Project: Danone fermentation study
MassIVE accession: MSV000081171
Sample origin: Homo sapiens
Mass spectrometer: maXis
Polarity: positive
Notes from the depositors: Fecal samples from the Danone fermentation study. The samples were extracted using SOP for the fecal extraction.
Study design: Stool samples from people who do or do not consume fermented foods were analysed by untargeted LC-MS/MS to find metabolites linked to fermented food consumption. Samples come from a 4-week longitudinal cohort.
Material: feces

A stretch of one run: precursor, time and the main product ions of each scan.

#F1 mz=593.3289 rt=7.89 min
Major (> 25 %): 593.3318 | Minor (≤ 25 %): 257.0277,262.2531,305.1830,307.0740,310.3099,313.0877,421.3460,452.2492,465.2096,537.2242,537.2715,538.2608,539.2805,552.3569,573.3708,591.3407,591.3970

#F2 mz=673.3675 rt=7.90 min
Major (> 25 %): 407.2028,670.4581,670.9601,673.3691 | Minor (≤ 25 %): 127.0737,142.9505,175.1385,261.2242,277.0692,408.2063,409.2181,443.1774,617.3068,618.3165,669.4595,669.9579,671.3952,671.4573

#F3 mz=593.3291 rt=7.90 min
Major (> 25 %): 593.3301 | Minor (≤ 25 %): 123.0824,137.0980,175.1598,185.1301,199.1328,257.0258,279.2328,351.2565,470.3466,481.2060,537.2614,538.2703,590.4089,591.3304,591.3807,591.4497,591.4967

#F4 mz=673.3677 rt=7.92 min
Major (> 25 %): 669.9564,670.4600,670.9594,671.4576,673.3647 | Minor (≤ 25 %): 277.0607,306.0726,407.2021,408.2099,409.2170,431.2262,487.1845,509.2758,543.2504,631.3907,667.9599,668.9172,669.4374

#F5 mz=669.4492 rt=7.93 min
Major (> 25 %): 666.4437,669.4424 | Minor (≤ 25 %): 97.0671,115.0769,215.1438,253.2713,271.0854,357.2798,365.1383,393.1957,407.2159,507.3806,627.3345,666.4938,666.9730,667.3870,667.4660,667.5204

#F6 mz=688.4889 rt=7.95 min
Major (> 25 %): 117.0924,184.0723,186.1246,215.1484,233.1741,291.2151,335.2260,415.1857,497.2760,686.4742,688.4960 | Minor (≤ 25 %): 231.1826,244.1694,345.1524,481.2205,505.3323,592.9847,685.4487

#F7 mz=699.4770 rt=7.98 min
Major (> 25 %): 699.4772 | Minor (≤ 25 %): 117.0910,175.1319,186.1257,215.1447,233.1755,244.1642,275.0077,302.2037,389.2608,603.4282,621.4324,661.4531,688.4734,688.9743,696.4552,696.9969,697.4997

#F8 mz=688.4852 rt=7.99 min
Major (> 25 %): 81.0314,117.0907,175.1333,186.1229,215.1445,233.1766,273.1869,685.4713 | Minor (≤ 25 %): 99.0790,115.0772,244.1659,302.2088,331.2352,331.7307,357.2646,621.4234,686.5023,688.4802

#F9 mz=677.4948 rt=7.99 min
Major (> 25 %): 108.0841,117.0912,175.1336,233.1771,337.1065,365.1379 | Minor (≤ 25 %): 116.0808,146.1124,166.1288,184.0744,204.1537,291.1924,291.2202,365.0399,366.1422,674.4489,675.4532,675.4911

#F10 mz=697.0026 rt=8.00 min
Major (> 25 %): 81.0343,117.0903,175.1330,186.1266,215.1493,273.1833,302.2086,331.2269,371.2427,447.3073,505.3411,545.3890,563.3704,679.4579,688.4875,689.0010,694.5240,697.0084

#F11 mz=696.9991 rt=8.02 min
Major (> 25 %): 117.0927,175.1334,233.1761,244.1603,273.1922,291.2182,302.2105,447.2928,505.3412,621.4203,621.9385,694.5283,697.0051 | Minor (≤ 25 %): 185.1261,311.2924,679.4583,688.9818,694.4552

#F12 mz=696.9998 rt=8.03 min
Major (> 25 %): 117.0936,175.1349,186.1228,244.1662,273.1866,311.2896,696.9971 | Minor (≤ 25 %): 157.1225,215.1481,233.1684,302.2090,331.2183,389.2544,505.3366,563.3782,621.4263,688.4774,695.4376
